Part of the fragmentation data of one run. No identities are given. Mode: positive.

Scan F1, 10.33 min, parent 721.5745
85.878 [3.9]
162.895 [3.9]
389.726 [5.3]
397.266 [38.3]
409.924 [3.9]
421.264 [4.3]
471.724 [4.0]
520.155 [5.0]
676.662 [9.2]
721.577 [100.0]

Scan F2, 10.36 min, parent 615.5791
71.086 [8.9]
162.119 [21.5]
195.107 [14.1]
216.926 [13.8]
262.901 [6.7]
315.887 [8.4]
454.165 [8.9]
460.735 [7.7]
482.559 [7.8]
615.585 [100.0]

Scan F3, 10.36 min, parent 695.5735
89.064 [22.2]
327.225 [23.7]
397.329 [12.5]
436.489 [8.3]
464.977 [18.5]
492.811 [18.1]
515.331 [9.3]
574.717 [9.9]
590.449 [14.1]
695.577 [100.0]

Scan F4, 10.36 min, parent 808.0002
219.226 [6.1]
308.963 [7.4]
424.162 [7.9]
506.464 [7.1]
527.921 [9.0]
535.452 [7.0]
549.468 [9.2]
705.003 [6.4]
769.066 [12.2]
807.996 [100.0]

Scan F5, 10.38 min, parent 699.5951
71.087 [14.7]
81.067 [12.4]
89.060 [19.6]
100.122 [24.8]
105.001 [100.0]
111.118 [27.7]
127.145 [20.1]
208.257 [18.3]
357.281 [22.3]
429.290 [26.5]

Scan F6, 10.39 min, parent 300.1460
60.077 [26.8]
80.047 [58.9]
83.089 [36.9]
101.055 [14.6]
106.063 [100.0]
133.081 [42.3]
227.027 [12.7]
237.885 [16.3]
240.154 [13.2]

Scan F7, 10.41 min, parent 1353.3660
90.972 [100.0]
162.840 [28.2]
310.196 [29.3]
355.075 [39.7]
356.070 [28.7]
358.055 [46.8]
371.129 [26.9]
429.089 [34.1]
430.097 [46.4]
1023.212 [34.3]

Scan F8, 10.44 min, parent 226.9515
84.959 [100.0]
85.070 [27.5]
129.144 [32.5]
130.061 [22.3]
138.090 [13.5]
148.835 [15.7]
171.217 [14.8]
185.023 [11.9]
200.158 [11.6]
215.778 [13.5]

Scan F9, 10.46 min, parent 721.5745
59.062 [40.8]
59.084 [7.7]
103.028 [6.3]
319.995 [7.7]
397.280 [54.8]
414.236 [13.8]
455.976 [5.7]
524.479 [7.3]
677.230 [9.9]
721.578 [100.0]

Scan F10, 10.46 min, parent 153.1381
43.057 [16.3]
68.028 [21.5]
68.064 [11.3]
96.069 [100.0]
109.071 [14.2]
110.080 [13.2]
143.909 [13.0]
153.135 [68.7]

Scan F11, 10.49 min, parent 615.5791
127.033 [7.3]
156.144 [22.9]
177.850 [6.6]
253.753 [5.7]
261.905 [5.8]
267.071 [6.2]
342.328 [11.3]
393.287 [6.6]
517.420 [6.6]
615.572 [100.0]

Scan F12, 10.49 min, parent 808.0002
95.043 [15.1]
123.117 [6.7]
210.753 [5.5]
326.802 [5.4]
403.222 [9.1]
535.475 [9.3]
540.719 [9.9]
551.509 [13.0]
726.449 [13.1]
807.993 [100.0]

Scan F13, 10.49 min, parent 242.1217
106.067 [100.0]
106.123 [9.6]
115.852 [9.7]
122.893 [8.3]
146.192 [11.7]
155.892 [8.1]
195.978 [8.3]
210.879 [7.6]

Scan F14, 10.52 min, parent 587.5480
177.122 [23.5]
320.961 [10.5]
339.308 [10.5]
396.193 [10.0]
449.779 [11.2]
474.683 [12.6]
483.867 [14.4]
540.807 [17.0]
580.406 [11.7]
587.556 [100.0]

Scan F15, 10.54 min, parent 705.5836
147.905 [8.9]
351.402 [8.8]
437.535 [10.2]
440.363 [15.0]
455.364 [8.8]
456.836 [10.1]
502.975 [8.7]
645.467 [15.4]
687.663 [27.4]
705.580 [100.0]

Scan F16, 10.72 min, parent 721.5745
59.060 [47.5]
251.052 [10.3]
329.371 [13.0]
347.292 [7.9]
397.268 [40.6]
397.351 [10.3]
506.721 [8.5]
595.238 [7.9]
710.496 [8.0]
721.577 [100.0]

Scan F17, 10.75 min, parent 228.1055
106.062 [100.0]
106.097 [19.1]
116.007 [12.4]
117.925 [9.8]
135.163 [8.7]
164.203 [9.4]
168.042 [38.2]
186.055 [80.4]
186.126 [12.3]
228.102 [12.6]

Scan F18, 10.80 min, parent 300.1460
69.911 [18.3]
106.061 [100.0]
106.093 [20.7]
122.083 [31.6]
149.137 [33.2]
151.198 [21.2]
197.082 [24.0]
252.087 [19.9]
282.121 [17.9]
300.146 [85.8]

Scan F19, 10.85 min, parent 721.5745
59.059 [19.3]
194.949 [8.1]
225.108 [5.0]
347.297 [7.9]
388.857 [11.7]
397.273 [63.8]
448.743 [4.9]
555.450 [4.7]
578.703 [9.2]
721.571 [100.0]

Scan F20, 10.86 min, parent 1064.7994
281.046 [24.9]
295.097 [27.2]
355.069 [62.7]
356.072 [30.2]
371.102 [100.0]
372.099 [32.0]
429.086 [73.1]
431.099 [29.1]
445.120 [46.1]
446.119 [34.5]

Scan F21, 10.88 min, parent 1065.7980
355.066 [64.8]
356.068 [33.4]
371.097 [100.0]
372.106 [35.1]
373.094 [21.3]
429.088 [30.9]
430.079 [24.6]
431.091 [22.5]
445.122 [18.2]
504.092 [26.2]

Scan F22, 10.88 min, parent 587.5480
217.042 [8.4]
233.134 [5.6]
276.994 [22.1]
409.184 [5.8]
410.977 [10.4]
496.341 [10.2]
497.852 [5.7]
534.055 [8.9]
572.351 [7.2]
587.542 [100.0]

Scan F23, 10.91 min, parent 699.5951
57.071 [25.6]
71.083 [100.0]
99.115 [15.5]
105.001 [73.0]
122.918 [14.9]
333.104 [14.3]
375.289 [34.6]
391.863 [30.1]
429.283 [35.2]
507.395 [16.5]

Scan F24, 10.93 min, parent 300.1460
45.031 [12.9]
87.064 [7.5]
88.934 [7.8]
93.059 [8.1]
106.062 [100.0]
106.094 [23.9]
106.123 [7.5]
188.981 [7.5]
219.251 [13.1]
300.142 [74.6]

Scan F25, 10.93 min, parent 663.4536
71.975 [32.7]
89.966 [29.3]
331.903 [26.6]
340.324 [25.0]
495.253 [47.9]
496.260 [28.7]
551.330 [53.1]
607.391 [93.8]
633.920 [68.4]
663.461 [100.0]

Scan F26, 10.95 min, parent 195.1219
55.989 [14.8]
57.056 [27.7]
88.937 [46.1]
100.058 [11.3]
116.966 [100.0]
135.061 [35.8]
135.940 [13.5]
149.817 [13.3]
181.082 [11.4]
182.026 [12.2]

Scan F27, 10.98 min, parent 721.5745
45.042 [13.3]
59.065 [5.6]
123.081 [11.1]
320.887 [16.4]
380.837 [8.2]
397.276 [62.6]
415.842 [8.2]
576.932 [21.5]
662.743 [8.3]
721.575 [100.0]

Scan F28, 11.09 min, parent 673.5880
199.030 [68.1]
304.196 [70.5]
305.248 [83.7]
369.355 [85.7]
375.023 [68.2]
389.409 [68.7]
513.037 [80.9]
524.158 [68.6]
556.275 [65.2]
593.850 [100.0]

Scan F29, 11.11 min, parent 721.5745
59.064 [17.3]
102.087 [11.5]
255.116 [9.1]
255.148 [4.4]
322.868 [5.2]
322.923 [4.3]
347.283 [5.9]
348.300 [9.3]
397.273 [100.0]
721.577 [77.4]

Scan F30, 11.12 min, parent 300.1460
45.029 [29.3]
56.050 [29.8]
93.056 [22.3]
106.063 [100.0]
114.084 [73.6]
114.104 [45.5]
216.148 [48.2]
242.959 [23.0]
269.263 [38.9]
282.138 [48.8]

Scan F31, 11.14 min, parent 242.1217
43.970 [10.8]
78.983 [31.0]
106.068 [100.0]
106.088 [51.7]
106.116 [24.3]
201.950 [10.5]
214.085 [68.0]
214.111 [14.5]
231.216 [10.5]
238.912 [10.1]

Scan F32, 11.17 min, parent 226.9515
55.052 [52.6]
84.959 [100.0]
143.063 [88.9]
222.839 [29.7]

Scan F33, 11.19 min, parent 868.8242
537.829 [3.2]
581.546 [27.6]
582.551 [100.0]
583.537 [4.6]
584.563 [26.6]
585.784 [3.7]

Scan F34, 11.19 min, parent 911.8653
59.061 [89.1]
60.079 [100.0]
61.092 [20.1]
68.880 [21.1]
265.058 [18.4]
341.905 [16.5]
381.952 [14.7]
449.218 [14.7]
708.723 [33.1]
720.203 [17.5]

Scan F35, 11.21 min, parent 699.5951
97.101 [31.1]
104.999 [100.0]
199.139 [11.3]
220.987 [36.0]
300.890 [21.7]
307.273 [15.4]
320.715 [11.4]
628.329 [15.6]
648.000 [12.7]
699.596 [13.2]

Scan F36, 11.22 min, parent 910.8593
59.060 [100.0]
60.085 [26.3]
69.067 [11.5]
129.110 [11.0]
340.971 [52.8]
358.153 [12.6]
488.947 [11.4]
497.827 [12.0]
695.167 [11.4]
801.985 [10.9]

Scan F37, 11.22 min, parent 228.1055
43.058 [10.0]
84.996 [10.5]
85.045 [14.0]
106.064 [100.0]
121.914 [15.1]
125.131 [11.5]
186.055 [31.1]
187.201 [11.0]
209.213 [12.3]
228.108 [91.0]

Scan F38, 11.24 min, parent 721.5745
59.061 [36.0]
299.227 [4.8]
356.167 [4.7]
397.276 [77.8]
397.356 [8.0]
397.408 [8.0]
573.479 [5.4]
652.028 [4.5]
709.063 [4.5]
721.575 [100.0]

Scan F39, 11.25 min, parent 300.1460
88.080 [46.4]
92.048 [19.9]
106.063 [45.7]
121.003 [22.1]
168.045 [18.6]
252.082 [15.3]
258.100 [17.5]
263.768 [12.1]
282.139 [14.9]
300.142 [100.0]

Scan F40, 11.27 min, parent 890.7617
158.959 [65.1]
279.284 [26.1]
293.721 [19.7]
420.877 [16.7]
591.535 [14.6]
617.544 [21.2]
626.753 [13.8]
641.021 [16.7]
643.896 [13.1]
890.764 [100.0]

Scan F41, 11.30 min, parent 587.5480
236.240 [6.4]
243.128 [11.2]
271.228 [5.5]
369.880 [6.1]
390.134 [5.6]
424.387 [8.1]
483.501 [5.5]
553.921 [6.3]
560.376 [5.3]
587.543 [100.0]

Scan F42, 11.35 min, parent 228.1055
88.051 [44.8]
106.060 [100.0]
106.082 [37.6]
108.097 [10.9]
127.955 [27.8]
136.080 [10.5]
158.859 [14.8]
186.054 [58.3]
186.091 [28.7]

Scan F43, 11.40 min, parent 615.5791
43.959 [9.2]
83.952 [19.8]
173.785 [11.0]
206.960 [24.4]
214.815 [9.1]
275.262 [10.4]
370.808 [10.8]
415.253 [11.1]
578.026 [9.6]
615.579 [100.0]

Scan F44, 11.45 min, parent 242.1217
105.035 [38.8]
106.063 [100.0]
107.019 [13.6]
107.043 [23.5]
119.081 [20.4]
150.036 [14.2]
153.124 [11.5]
153.182 [10.8]
164.049 [23.0]
226.083 [11.3]

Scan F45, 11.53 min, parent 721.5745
59.063 [44.3]
123.110 [7.1]
210.188 [13.9]
285.234 [11.6]
367.333 [16.9]
397.278 [64.1]
398.268 [8.2]
506.979 [44.6]
507.045 [10.7]
721.580 [100.0]

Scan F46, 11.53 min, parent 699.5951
57.071 [23.2]
71.084 [71.2]
99.122 [18.2]
105.002 [100.0]
107.012 [20.3]
123.010 [52.3]
125.134 [45.2]
279.087 [20.9]
357.265 [18.5]
429.299 [23.7]

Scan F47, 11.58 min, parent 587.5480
89.064 [56.4]
123.121 [60.5]
173.042 [70.5]
321.835 [97.6]
338.969 [68.3]
355.397 [68.6]
358.795 [72.4]
378.832 [56.5]
407.724 [86.4]
408.012 [100.0]

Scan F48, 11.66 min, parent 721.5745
59.062 [10.4]
321.250 [21.3]
327.155 [6.8]
367.330 [8.9]
397.276 [95.2]
458.444 [6.6]
551.334 [7.5]
557.545 [8.0]
597.270 [7.5]
721.575 [100.0]

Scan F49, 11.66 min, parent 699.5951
57.067 [75.3]
85.114 [23.7]
97.102 [28.6]
105.001 [66.2]
111.112 [100.0]
139.143 [43.0]
357.284 [31.5]
393.339 [24.8]
429.299 [51.8]
536.254 [26.3]

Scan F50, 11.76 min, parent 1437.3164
361.308 [80.2]
362.308 [16.5]
729.650 [100.0]
730.650 [69.9]
731.661 [4.0]

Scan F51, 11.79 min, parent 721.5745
59.056 [18.6]
89.118 [12.1]
307.127 [19.4]
367.858 [7.9]
397.279 [38.5]
469.323 [11.7]
545.222 [7.9]
580.604 [7.4]
653.376 [7.1]
721.582 [100.0]

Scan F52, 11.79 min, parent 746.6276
76.077 [45.5]
177.176 [45.9]
264.131 [40.4]
310.975 [47.5]
384.121 [42.8]
547.321 [100.0]
554.029 [77.8]
554.110 [56.2]
589.085 [38.0]
742.093 [42.8]

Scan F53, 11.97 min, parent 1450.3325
253.158 [35.9]
369.074 [18.8]
450.846 [19.8]
646.666 [22.3]
729.650 [75.0]
730.630 [43.5]
743.672 [100.0]
744.395 [22.1]
974.398 [20.3]
1074.753 [24.2]

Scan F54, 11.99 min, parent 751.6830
45.041 [27.5]
57.067 [12.4]
104.103 [10.4]
133.111 [12.7]
201.220 [11.4]
278.107 [39.2]
724.966 [9.8]
735.607 [10.1]
744.650 [23.1]
751.676 [100.0]

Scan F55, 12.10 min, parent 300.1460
45.048 [19.6]
93.055 [13.8]
106.062 [19.3]
129.956 [7.8]
183.221 [6.5]
208.053 [6.2]
229.760 [7.9]
242.102 [10.7]
282.138 [11.5]
300.149 [100.0]

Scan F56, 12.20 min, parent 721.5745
59.057 [65.4]
59.080 [20.9]
122.109 [13.0]
232.086 [10.1]
269.254 [17.9]
397.276 [100.0]
398.280 [23.4]
404.848 [9.2]
690.373 [25.3]
707.534 [13.7]

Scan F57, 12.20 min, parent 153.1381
45.608 [11.8]
51.247 [12.7]
66.724 [11.7]
79.835 [12.7]
84.437 [11.7]
93.698 [12.8]
96.065 [100.0]
106.858 [22.5]
115.494 [12.0]
130.176 [14.5]

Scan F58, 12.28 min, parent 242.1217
93.054 [22.3]
106.066 [100.0]
126.918 [10.0]
154.052 [9.2]
164.044 [35.2]
185.061 [9.9]
185.108 [10.0]
212.224 [9.2]
230.763 [10.2]
230.876 [12.9]

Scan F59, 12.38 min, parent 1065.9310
79.927 [1.7]
244.738 [1.9]
280.015 [3.5]
498.671 [1.7]
730.677 [2.3]
875.677 [1.7]
897.664 [3.1]
950.139 [1.7]
1030.953 [3.2]
1065.930 [100.0]

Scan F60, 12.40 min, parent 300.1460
62.063 [14.6]
82.991 [9.6]
89.060 [37.0]
93.058 [8.9]
106.064 [22.7]
106.084 [11.4]
133.080 [8.3]
258.095 [34.0]
282.126 [21.0]
300.143 [100.0]

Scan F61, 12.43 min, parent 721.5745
59.061 [10.7]
133.087 [18.7]
224.044 [11.4]
224.071 [8.0]
309.327 [8.0]
338.652 [5.7]
347.290 [12.2]
383.337 [12.3]
397.273 [65.5]
721.568 [100.0]

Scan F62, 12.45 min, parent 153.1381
58.950 [10.5]
66.091 [23.1]
70.063 [47.6]
70.098 [14.2]
81.045 [27.2]
85.104 [10.2]
96.070 [100.0]
108.968 [45.6]
111.037 [21.7]
153.141 [29.4]

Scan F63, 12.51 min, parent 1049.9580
216.926 [27.3]
230.178 [13.5]
240.282 [15.1]
396.869 [12.0]
466.125 [10.9]
630.283 [12.7]
748.701 [14.3]
1039.030 [13.3]
1041.278 [20.6]
1049.963 [100.0]

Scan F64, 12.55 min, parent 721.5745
59.059 [45.3]
314.109 [11.5]
321.908 [7.2]
371.893 [8.1]
397.272 [63.2]
530.648 [6.8]
551.329 [14.8]
568.981 [7.5]
597.818 [7.2]
721.575 [100.0]

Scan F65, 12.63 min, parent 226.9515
72.063 [8.8]
90.979 [100.0]
91.003 [22.2]
105.083 [7.3]
185.168 [6.9]
207.133 [7.2]
209.130 [7.2]

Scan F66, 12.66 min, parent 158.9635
46.622 [40.3]
48.507 [56.7]
66.241 [29.8]
79.133 [42.7]
80.338 [36.1]
101.748 [100.0]
101.871 [31.3]
141.281 [29.8]
145.657 [39.5]

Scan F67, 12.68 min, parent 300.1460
73.096 [9.2]
89.063 [15.5]
90.873 [9.0]
106.068 [100.0]
174.882 [8.3]
208.799 [8.0]
216.804 [8.9]
245.197 [10.0]
270.093 [15.3]
282.132 [15.6]

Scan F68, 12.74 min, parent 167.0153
40.968 [18.2]
84.961 [100.0]
84.991 [14.3]

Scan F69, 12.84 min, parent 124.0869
42.034 [100.0]
52.904 [16.9]
56.935 [18.6]
83.061 [88.5]
124.085 [98.3]

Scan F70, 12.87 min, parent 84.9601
40.973 [100.0]
41.005 [7.3]
41.060 [8.2]
56.969 [10.9]
68.021 [21.9]

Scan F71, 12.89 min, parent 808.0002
212.032 [9.6]
279.087 [13.9]
287.147 [17.9]
347.708 [10.5]
412.877 [18.2]
421.241 [9.6]
426.872 [11.3]
543.938 [13.0]
725.695 [9.6]
807.992 [100.0]

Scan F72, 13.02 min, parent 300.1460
43.023 [10.2]
89.059 [22.7]
93.059 [17.1]
106.063 [38.2]
141.071 [16.3]
177.083 [18.0]
205.230 [18.5]
279.337 [10.4]
290.908 [11.3]
300.143 [100.0]

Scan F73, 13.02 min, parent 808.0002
202.176 [10.8]
220.180 [9.3]
230.056 [11.0]
308.064 [10.2]
315.191 [33.0]
334.941 [9.3]
571.398 [9.1]
635.962 [14.6]
748.634 [10.1]
807.993 [100.0]

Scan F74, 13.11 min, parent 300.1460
45.032 [14.7]
79.114 [13.7]
106.076 [12.6]
147.020 [10.5]
177.966 [9.5]
180.026 [32.0]
208.051 [20.3]
227.780 [10.6]
248.008 [11.2]
300.145 [100.0]

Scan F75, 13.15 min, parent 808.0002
217.165 [8.5]
245.241 [9.3]
316.950 [9.3]
369.140 [15.0]
389.114 [8.4]
405.995 [9.2]
475.387 [10.9]
598.644 [14.7]
671.323 [25.8]
807.995 [100.0]

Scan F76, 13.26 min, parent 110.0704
42.033 [100.0]
43.963 [47.0]
73.942 [43.2]
97.115 [56.3]

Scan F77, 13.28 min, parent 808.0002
127.832 [8.4]
258.900 [9.3]
282.728 [11.9]
525.922 [11.8]
532.119 [7.8]
535.290 [7.5]
574.098 [7.9]
741.548 [6.8]
753.279 [7.9]
808.006 [100.0]

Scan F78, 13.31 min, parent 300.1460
45.032 [9.3]
89.064 [13.2]
89.086 [7.2]
106.064 [100.0]
106.118 [6.7]
210.040 [6.6]
219.822 [6.6]
225.069 [11.4]
241.254 [6.8]
283.878 [6.2]

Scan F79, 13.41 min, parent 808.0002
129.958 [38.2]
287.129 [70.1]
359.393 [36.5]
452.049 [38.2]
478.071 [42.5]
519.565 [42.6]
546.578 [69.9]
655.783 [53.0]
675.438 [39.8]
695.972 [100.0]

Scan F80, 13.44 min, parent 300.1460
45.033 [35.8]
76.902 [13.5]
89.058 [58.5]
89.120 [10.6]
106.067 [100.0]
168.046 [33.0]
213.977 [11.8]
238.275 [14.4]
282.129 [38.8]
300.146 [67.8]

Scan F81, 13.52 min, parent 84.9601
40.968 [100.0]
40.994 [9.3]
49.935 [7.8]
69.957 [6.2]

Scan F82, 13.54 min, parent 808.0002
102.062 [6.0]
128.112 [11.8]
133.081 [10.4]
459.489 [5.7]
464.521 [4.9]
543.910 [5.0]
547.630 [7.9]
624.270 [5.0]
742.409 [5.1]
807.993 [100.0]

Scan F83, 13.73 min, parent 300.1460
45.038 [21.8]
95.094 [9.4]
105.073 [10.2]
106.062 [100.0]
150.868 [8.6]
210.181 [22.9]
243.042 [10.3]
252.080 [29.0]
273.255 [19.6]
282.131 [22.3]

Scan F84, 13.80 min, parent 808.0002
48.018 [11.4]
149.175 [12.3]
209.838 [23.2]
266.902 [9.0]
615.673 [8.2]
695.968 [9.6]
717.208 [8.9]
772.841 [28.1]
786.531 [10.2]
807.991 [100.0]

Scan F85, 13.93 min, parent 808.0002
40.916 [8.5]
133.080 [8.5]
158.193 [8.4]
187.177 [8.6]
284.962 [7.8]
595.054 [8.5]
599.870 [23.9]
802.455 [10.1]
804.329 [21.9]
807.998 [100.0]

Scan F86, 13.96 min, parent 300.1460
89.055 [30.9]
106.062 [100.0]
106.131 [10.6]
172.046 [11.3]
172.083 [11.3]
179.085 [11.1]
183.014 [59.8]
183.056 [14.2]
227.780 [10.4]
279.212 [14.0]

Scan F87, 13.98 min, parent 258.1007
45.050 [8.4]
56.025 [6.9]
79.056 [10.5]
86.012 [9.8]
93.060 [28.7]
106.065 [100.0]
151.032 [17.2]
168.040 [7.6]
202.146 [6.9]
228.908 [7.4]

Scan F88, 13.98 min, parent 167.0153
40.979 [9.7]
82.068 [21.2]
84.958 [100.0]
85.008 [7.2]
85.074 [6.4]
91.043 [7.2]
125.086 [23.9]
144.820 [8.0]
148.073 [6.6]

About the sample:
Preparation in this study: Urine frozen at -80 C; analysed by Q-TOF LC-MS/MS in positive mode; pooled group samples injected at two volumes.
Run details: run type: pooled QC; method: Q-TOF LC-MS/MS positive mode
Dataset: Metabolomics Workbench ST000329 - GNPS - Minimal change disease and focal segmental sclerosis in urine
Keywords: Metabolomics Workbench, ST000329, Metabolomics
